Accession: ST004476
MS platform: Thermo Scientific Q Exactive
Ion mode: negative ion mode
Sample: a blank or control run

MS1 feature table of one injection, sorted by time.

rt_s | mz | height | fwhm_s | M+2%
131 | 165.056 | 2.5e4 | 11 | -
131 | 207.012 | 1.6e5 | 6 | -
131 | 341.270 | 1.3e5 | 6 | -
131 | 519.149 | 9.6e4 | 5 | -
131 | 409.405 | 8.6e4 | 6 | -
131 | 148.052 | 5.2e4 | 24 | -
131 | 186.078 | 4.1e4 | 16 | -
131 | 134.072 | 4.0e4 | 10 | -
131 | 135.068 | 3.3e4 | 11 | -
131 | 129.031 | 3.2e4 | 36 | -
131 | 131.036 | 2.9e4 | 5 | -
131 | 183.139 | 2.6e4 | 8 | -
131 | 153.031 | 2.4e4 | 12 | -
131 | 194.082 | 2.3e4 | 13 | -
132 | 139.007 | 8.1e4 | 6 | -
132 | 483.151 | 6.3e4 | 5 | -
132 | 242.070 | 4.8e4 | 4 | -
132 | 314.242 | 3.1e4 | 4 | -
132 | 269.131 | 2.7e4 | 4 | -
132 | 254.080 | 2.7e4 | 2 | -
132 | 184.991 | 4.4e4 | 5 | -
132 | 173.118 | 3.6e4 | 37 | -
132 | 423.421 | 2.7e4 | 5 | -
132 | 247.072 | 8.3e4 | 6 | -
132 | 273.134 | 8.1e4 | 8 | -
132 | 207.139 | 2.6e4 | 7 | -
132 | 221.067 | 2.6e4 | 6 | -
132 | 321.210 | 2.4e4 | 2 | -
132 | 158.082 | 2.1e4 | 6 | -
133 | 313.238 | 1.3e5 | 6 | -
133 | 234.064 | 1.0e5 | 5 | -
133 | 381.374 | 8.1e4 | 7 | -
133 | 199.097 | 4.2e4 | 32 | -
133 | 399.157 | 3.1e4 | 3 | -
133 | 92.928 | 2.3e4 | 3 | -
134 | 199.007 | 8.8e4 | 6 | -
134 | 323.295 | 4.2e4 | 11 | -
134 | 74.033 | 3.3e4 | 35 | -
134 | 227.056 | 2.2e4 | 2 | -
134 | 84.951 | 1.6e5 | 10 | -
134 | 271.228 | 1.6e5 | 5 | -
134 | 164.978 | 2.8e4 | 14 | -
134 | 154.940 | 2.5e4 | 16 | -
134 | 242.103 | 2.5e4 | 14 | -
134 | 182.092 | 2.3e4 | 4 | -
134 | 201.077 | 2.2e4 | 2 | -
134 | 395.389 | 3.7e4 | 5 | -
135 | 93.034 | 1.3e5 | 8 | -
135 | 213.012 | 7.1e4 | 4 | -
135 | 353.343 | 6.3e4 | 6 | -
135 | 315.069 | 4.7e4 | 5 | -
135 | 220.049 | 2.9e4 | 2 | -
135 | 277.144 | 5.5e4 | 6 | -
135 | 159.915 | 4.8e4 | 5 | -
135 | 162.916 | 4.7e4 | 5 | -
135 | 653.463 | 4.4e4 | 8 | -
135 | 391.288 | 2.2e4 | 3 | -
135 | 119.025 | 3.2e4 | 2 | -
135 | 109.004 | 2.2e4 | 3 | -
135 | 257.212 | 2.2e4 | 2 | -
136 | 160.914 | 1.1e5 | 4 | -
136 | 158.913 | 8.8e4 | 4 | -
136 | 157.914 | 8.0e4 | 4 | -
136 | 154.916 | 6.9e4 | 4 | -
136 | 176.983 | 6.6e4 | 23 | -
136 | 96.985 | 4.9e4 | 25 | -
136 | 380.905 | 3.2e4 | 17 | -
136 | 180.926 | 2.6e4 | 5 | -
136 | 267.072 | 2.5e4 | 3 | -
136 | 149.061 | 6.3e4 | 38 | -
136 | 155.071 | 5.5e4 | 38 | -
136 | 95.010 | 4.9e4 | 4 | -
136 | 159.102 | 4.7e4 | 37 | -
136 | 170.082 | 4.6e4 | 27 | -
136 | 127.051 | 4.3e4 | 30 | -
136 | 202.999 | 4.2e4 | 19 | -
136 | 155.108 | 3.3e4 | 37 | -
136 | 385.208 | 3.3e4 | 21 | -
136 | 166.957 | 3.3e4 | 12 | -
136 | 111.947 | 3.2e4 | 5 | -
136 | 381.337 | 3.2e4 | 3 | -
136 | 207.069 | 3.1e4 | 16 | -
136 | 163.040 | 3.0e4 | 4 | -
136 | 155.064 | 2.7e4 | 18 | -
136 | 152.046 | 2.7e4 | 3 | -
136 | 137.892 | 2.6e4 | 5 | -
136 | 189.030 | 2.5e4 | 5 | -
136 | 301.051 | 2.3e4 | 2 | -
137 | 141.092 | 5.5e4 | 36 | -
137 | 269.212 | 4.8e4 | 14 | -
137 | 228.932 | 3.5e4 | 16 | -
137 | 299.972 | 3.4e4 | 6 | -
137 | 205.054 | 3.1e4 | 24 | -
137 | 195.006 | 2.8e4 | 3 | -
137 | 160.015 | 2.6e4 | 2 | -
137 | 162.112 | 1.0e5 | 38 | -
137 | 313.302 | 6.9e4 | 4 | -
137 | 151.061 | 6.7e4 | 37 | -
137 | 337.311 | 6.3e4 | 4 | -
137 | 266.079 | 6.2e4 | 24 | -
137 | 411.348 | 6.1e4 | 4 | -
137 | 243.196 | 6.0e4 | 4 | -
137 | 116.080 | 5.9e4 | 27 | -
137 | 347.038 | 5.5e4 | 34 | -
137 | 127.076 | 5.0e4 | 35 | -
137 | 121.039 | 4.4e4 | 42 | -
137 | 337.898 | 4.3e4 | 3 | -
137 | 439.379 | 4.2e4 | 3 | -
137 | 197.093 | 4.2e4 | 26 | -
137 | 161.022 | 4.1e4 | 38 | -
137 | 278.997 | 3.9e4 | 11 | -
137 | 183.139 | 3.7e4 | 3 | -
137 | 312.908 | 3.6e4 | 5 | -
137 | 108.021 | 3.6e4 | 6 | -
137 | 302.928 | 3.5e4 | 16 | -
137 | 223.134 | 3.5e4 | 5 | -
137 | 199.061 | 3.5e4 | 4 | -
137 | 122.968 | 3.4e4 | 11 | -
137 | 224.068 | 3.2e4 | 15 | -
137 | 197.082 | 2.6e4 | 5 | -
137 | 268.094 | 2.6e4 | 20 | -
137 | 309.280 | 1.0e5 | 4 | -
137 | 116.035 | 8.7e4 | 36 | -
137 | 113.036 | 8.0e4 | 36 | -
137 | 184.968 | 4.8e4 | 12 | -
137 | 163.113 | 3.8e4 | 11 | -
137 | 272.046 | 3.5e4 | 3 | -
138 | 118.918 | 1.3e5 | 24 | -
138 | 110.025 | 6.0e4 | 40 | -
138 | 303.232 | 5.9e4 | 2 | -
138 | 123.020 | 5.5e4 | 38 | -
138 | 180.038 | 4.9e4 | 23 | -
138 | 197.020 | 4.7e4 | 39 | -
138 | 135.031 | 4.5e4 | 20 | -
138 | 241.144 | 4.1e4 | 6 | -
138 | 151.051 | 4.0e4 | 34 | -
138 | 156.998 | 1.4e5 | 28 | -
138 | 341.181 | 7.5e4 | 18 | -
138 | 344.243 | 7.0e4 | 3 | -
138 | 182.988 | 7.0e4 | 26 | -
138 | 140.025 | 5.8e4 | 12 | -
138 | 80.965 | 5.4e4 | 15 | -
138 | 180.034 | 5.3e4 | 2 | -
138 | 453.394 | 4.1e4 | 4 | -
138 | 125.061 | 2.3e4 | 3 | -
138 | 122.025 | 1.7e5 | 48 | -
138 | 99.020 | 9.9e4 | 37 | -
138 | 295.264 | 8.6e4 | 2 | -
138 | 287.083 | 7.7e4 | 3 | -
138 | 235.181 | 5.7e4 | 9 | -
138 | 226.029 | 4.0e4 | 14 | -
138 | 319.241 | 1.6e5 | 4 | -
138 | 117.004 | 7.5e4 | 2 | -
138 | 425.363 | 7.4e4 | 6 | -
138 | 70.942 | 6.9e4 | 2 | -
138 | 371.316 | 6.7e4 | 3 | -
138 | 139.051 | 6.3e4 | 35 | -
138 | 177.092 | 4.8e4 | 5 | -
138 | 145.041 | 3.7e4 | 37 | -
138 | 100.934 | 3.6e4 | 3 | -
139 | 194.057 | 1.2e5 | 13 | -
139 | 131.071 | 1.2e5 | 52 | -
139 | 397.332 | 1.0e5 | 4 | -
139 | 90.028 | 8.6e4 | 39 | -
139 | 383.316 | 5.2e4 | 2 | -
139 | 116.921 | 3.4e4 | 6 | -
139 | 565.520 | 8.9e4 | 3 | -
139 | 541.374 | 8.6e4 | 2 | -
139 | 131.035 | 8.1e4 | 5 | -
139 | 142.051 | 8.1e4 | 3 | -
139 | 134.025 | 8.1e4 | 41 | -
139 | 74.763 | 4.5e4 | 1 | -
139 | 267.232 | 1.3e5 | 5 | -
139 | 299.259 | 1.3e5 | 4 | -
139 | 367.246 | 1.1e5 | 5 | -
139 | 330.031 | 7.7e4 | 3 | -
140 | 137.036 | 1.3e5 | 50 | -
140 | 305.189 | 1.1e5 | 2 | -
140 | 151.040 | 1.7e5 | 52 | -
140 | 124.052 | 1.6e5 | 2 | -
140 | 130.041 | 1.6e5 | 4 | -
140 | 97.041 | 1.4e5 | 1 | -
140 | 145.052 | 1.3e5 | 2 | -
140 | 110.036 | 1.2e5 | 2 | -
140 | 143.991 | 1.1e5 | 2 | -
140 | 116.035 | 1.0e5 | 3 | -
140 | 136.051 | 1.0e5 | 2 | -
140 | 330.264 | 1.0e5 | 4 | -
140 | 171.067 | 9.8e4 | 2 | -
140 | 141.067 | 9.8e4 | 2 | -
140 | 178.062 | 9.2e4 | 3 | -
140 | 146.072 | 8.7e4 | 2 | -
140 | 163.062 | 4.8e4 | 2 | -
140 | 190.072 | 4.2e4 | 42 | -
140 | 121.944 | 3.7e4 | 4 | -
140 | 128.035 | 1.2e5 | 2 | -
140 | 185.082 | 9.9e4 | 2 | -
140 | 117.056 | 9.3e4 | 2 | -
140 | 164.035 | 4.9e4 | 41 | -
141 | 388.155 | 1.5e5 | 6 | -
141 | 239.201 | 1.2e5 | 5 | -
141 | 427.306 | 1.1e5 | 4 | -
141 | 357.937 | 1.1e5 | 3 | -
141 | 213.149 | 9.5e4 | 2 | -
141 | 537.488 | 1.1e5 | 3 | -
141 | 133.052 | 5.0e4 | 6 | -
141 | 145.041 | 3.1e4 | 2 | -
141 | 71.013 | 1.5e5 | 1 | -
141 | 123.056 | 1.5e5 | 27 | -
141 | 248.973 | 9.4e4 | 17 | -
141 | 119.976 | 3.7e4 | 2 | -
142 | 124.984 | 1.4e5 | 7 | -
142 | 339.215 | 1.4e5 | 4 | -
142 | 199.134 | 1.2e5 | 5 | -
142 | 112.972 | 9.3e4 | 2 | -
142 | 417.905 | 9.2e4 | 5 | -
142 | 277.217 | 8.8e4 | 4 | -
142 | 302.233 | 6.7e4 | 4 | -
142 | 510.129 | 5.2e4 | 3 | -
142 | 235.181 | 4.7e4 | 5 | -
142 | 413.291 | 4.2e4 | 3 | -
142 | 393.240 | 3.8e4 | 2 | -
142 | 162.019 | 3.1e4 | 3 | -
142 | 113.024 | 1.3e5 | 11 | -
142 | 185.118 | 1.2e5 | 15 | -
142 | 278.001 | 1.2e5 | 13 | -
142 | 189.140 | 1.1e5 | 51 | -
142 | 122.022 | 1.0e5 | 6 | -
142 | 342.273 | 9.4e4 | 5 | -
142 | 195.953 | 9.1e4 | 8 | -
142 | 307.134 | 8.3e4 | 3 | -
142 | 369.300 | 7.7e4 | 8 | -
142 | 144.066 | 4.2e4 | 5 | -
142 | 121.031 | 1.7e5 | 6 | -
142 | 739.479 | 1.1e5 | 6 | -
142 | 271.228 | 1.1e5 | 5 | -
142 | 145.971 | 9.2e4 | 4 | -
142 | 254.221 | 5.5e4 | 5 | -
142 | 145.077 | 1.6e5 | 51 | -
142 | 215.165 | 1.2e5 | 7 | -
142 | 144.111 | 7.8e4 | 10 | -
142 | 275.201 | 7.4e4 | 4 | -
142 | 747.168 | 2.8e4 | 3 | -
142 | 173.957 | 2.3e4 | 2 | -
143 | 231.944 | 1.2e5 | 4 | -
143 | 915.597 | 1.2e5 | 6 | -
143 | 823.739 | 1.1e5 | 5 | -
143 | 110.036 | 9.1e4 | 2 | -
143 | 125.097 | 9.0e4 | 2 | -
143 | 173.082 | 7.0e4 | 11 | -
143 | 852.775 | 6.3e4 | 2 | -
143 | 192.078 | 1.7e5 | 52 | -
143 | 302.221 | 1.3e5 | 5 | -
143 | 127.040 | 1.0e5 | 10 | -
143 | 161.913 | 9.5e4 | 8 | -
143 | 140.025 | 7.3e4 | 10 | -
143 | 365.175 | 6.7e4 | 4 | -
143 | 201.149 | 3.2e4 | 4 | -
143 | 225.186 | 1.2e5 | 6 | -
143 | 145.051 | 1.0e5 | 3 | -
143 | 449.139 | 6.8e4 | 3 | -
143 | 158.956 | 3.1e4 | 2 | -
144 | 94.030 | 1.2e5 | 51 | -
144 | 277.181 | 1.1e5 | 4 | -
144 | 113.061 | 6.9e4 | 11 | -
144 | 314.242 | 6.8e4 | 3 | -
144 | 894.204 | 6.6e4 | 2 | -
144 | 820.186 | 6.3e4 | 4 | -
144 | 359.223 | 6.3e4 | 3 | -
144 | 180.041 | 6.3e4 | 10 | -
144 | 631.499 | 5.5e4 | 5 | -
144 | 93.001 | 2.8e4 | 2 | -
144 | 214.189 | 9.1e4 | 5 | -
144 | 851.770 | 8.6e4 | 2 | -
144 | 156.066 | 8.5e4 | 4 | -
144 | 221.129 | 7.6e4 | 11 | -
144 | 975.619 | 6.7e4 | 4 | -
144 | 149.024 | 6.0e4 | 8 | -
144 | 159.102 | 5.2e4 | 1 | -
144 | 295.085 | 4.3e4 | 5 | -
144 | 130.051 | 2.4e4 | 1 | -
144 | 729.588 | 1.3e5 | 8 | -
144 | 124.040 | 7.3e4 | 8 | -
144 | 656.425 | 6.9e4 | 6 | -
144 | 672.148 | 5.6e4 | 2 | -
144 | 111.947 | 4.7e4 | 7 | -
144 | 132.045 | 4.3e4 | 1 | -
145 | 711.447 | 1.4e5 | 7 | -
145 | 611.489 | 1.3e5 | 8 | -
145 | 341.181 | 6.7e4 | 8 | -
145 | 356.171 | 6.7e4 | 5 | -
145 | 95.010 | 5.4e4 | 13 | -
145 | 221.154 | 5.1e4 | 4 | -
145 | 127.015 | 4.8e4 | 3 | -
145 | 180.037 | 4.5e4 | 10 | -
145 | 120.035 | 4.5e4 | 3 | -
145 | 599.489 | 1.4e5 | 6 | -
145 | 702.560 | 1.3e5 | 9 | -
145 | 630.528 | 1.1e5 | 8 | -
145 | 287.222 | 1.1e5 | 6 | -
145 | 532.930 | 1.0e5 | 8 | -
145 | 530.933 | 9.8e4 | 7 | -
145 | 669.530 | 8.3e4 | 7 | -
145 | 191.119 | 7.4e4 | 42 | -
145 | 916.600 | 6.9e4 | 5 | -
145 | 112.040 | 6.2e4 | 6 | -
145 | 211.170 | 5.2e4 | 4 | -
145 | 161.022 | 4.9e4 | 4 | -
145 | 126.936 | 4.4e4 | 3 | -
145 | 552.876 | 1.1e5 | 8 | -
145 | 550.879 | 9.6e4 | 7 | -
145 | 566.892 | 9.5e4 | 8 | -
145 | 613.505 | 8.7e4 | 7 | -
145 | 239.128 | 7.1e4 | 7 | -
145 | 159.066 | 6.8e4 | 46 | -
145 | 522.909 | 6.6e4 | 6 | -
145 | 568.889 | 6.5e4 | 4 | -
145 | 641.500 | 6.4e4 | 4 | -
145 | 564.895 | 5.6e4 | 5 | -
145 | 299.222 | 5.5e4 | 2 | -
145 | 116.025 | 4.7e4 | 13 | -
146 | 93.009 | 6.8e4 | 3 | -
146 | 190.016 | 6.4e4 | 9 | -
146 | 148.052 | 5.7e4 | 2 | -
146 | 136.051 | 5.6e4 | 2 | -
146 | 263.141 | 4.6e4 | 4 | -
146 | 253.123 | 1.0e5 | 4 | -
146 | 639.519 | 7.3e4 | 7 | -
146 | 465.008 | 5.0e4 | 5 | -
146 | 158.956 | 4.6e4 | 5 | -
146 | 108.045 | 4.4e4 | 3 | -
146 | 137.027 | 3.7e4 | 27 | -
147 | 534.927 | 8.4e4 | 7 | -
147 | 403.016 | 7.0e4 | 5 | -
147 | 259.191 | 6.8e4 | 5 | -
147 | 457.926 | 6.5e4 | 6 | -
147 | 469.944 | 5.7e4 | 6 | -
147 | 157.006 | 5.5e4 | 8 | -
147 | 267.160 | 5.4e4 | 5 | -
147 | 96.985 | 5.3e4 | 6 | -
147 | 508.893 | 5.0e4 | 6 | -
147 | 488.948 | 4.7e4 | 4 | -
147 | 110.025 | 4.3e4 | 9 | -
147 | 488.886 | 1.4e5 | 8 | -
147 | 264.160 | 8.6e4 | 8 | -
147 | 145.051 | 6.4e4 | 3 | -
147 | 424.932 | 5.5e4 | 4 | -
147 | 158.939 | 4.2e4 | 7 | -
147 | 221.082 | 1.6e5 | 5 | -
147 | 444.878 | 9.4e4 | 7 | -
147 | 538.860 | 7.1e4 | 7 | -
147 | 422.935 | 5.9e4 | 6 | -
148 | 466.944 | 1.6e5 | 7 | -
148 | 450.993 | 1.5e5 | 7 | -
148 | 506.895 | 1.4e5 | 8 | -
148 | 313.181 | 1.2e5 | 5 | -
148 | 496.972 | 9.9e4 | 7 | -
148 | 554.873 | 9.6e4 | 7 | -
148 | 444.903 | 8.8e4 | 5 | -
148 | 586.331 | 8.7e4 | 8 | -
148 | 432.859 | 8.6e4 | 7 | -
148 | 442.881 | 7.8e4 | 7 | -
148 | 412.914 | 6.2e4 | 6 | -
148 | 134.973 | 5.9e4 | 6 | -
148 | 641.536 | 1.7e5 | 9 | -
148 | 197.154 | 1.7e5 | 8 | -
148 | 380.889 | 1.7e5 | 6 | -
148 | 404.952 | 1.6e5 | 6 | -
148 | 432.983 | 1.5e5 | 8 | -
148 | 442.906 | 1.5e5 | 6 | -
148 | 520.912 | 1.5e5 | 8 | -
148 | 490.883 | 1.4e5 | 8 | -
148 | 486.951 | 1.4e5 | 7 | -
148 | 372.988 | 1.4e5 | 6 | -
148 | 346.928 | 1.4e5 | 7 | -
148 | 382.886 | 1.3e5 | 7 | -
148 | 428.865 | 1.3e5 | 6 | -
148 | 408.920 | 1.3e5 | 7 | -
148 | 480.959 | 1.3e5 | 8 | -
148 | 385.007 | 1.2e5 | 7 | -
148 | 362.941 | 1.2e5 | 7 | -
148 | 430.863 | 1.1e5 | 7 | -
148 | 374.985 | 1.0e5 | 7 | -
148 | 410.943 | 9.7e4 | 6 | -
148 | 293.212 | 9.7e4 | 6 | -
148 | 392.908 | 9.6e4 | 7 | -
148 | 514.921 | 9.0e4 | 7 | -
148 | 500.905 | 8.5e4 | 7 | -
148 | 415.035 | 6.4e4 | 6 | -
148 | 460.916 | 6.1e4 | 6 | -
148 | 536.863 | 6.0e4 | 7 | -
148 | 500.967 | 5.5e4 | 5 | -
148 | 452.990 | 5.4e4 | 6 | -
148 | 669.567 | 5.2e4 | 8 | -
148 | 414.850 | 5.1e4 | 4 | -
148 | 540.857 | 5.1e4 | 5 | -
148 | 376.956 | 5.1e4 | 5 | -
148 | 431.139 | 4.8e4 | 2 | -
148 | 494.975 | 4.8e4 | 5 | -
148 | 416.847 | 4.7e4 | 3 | -
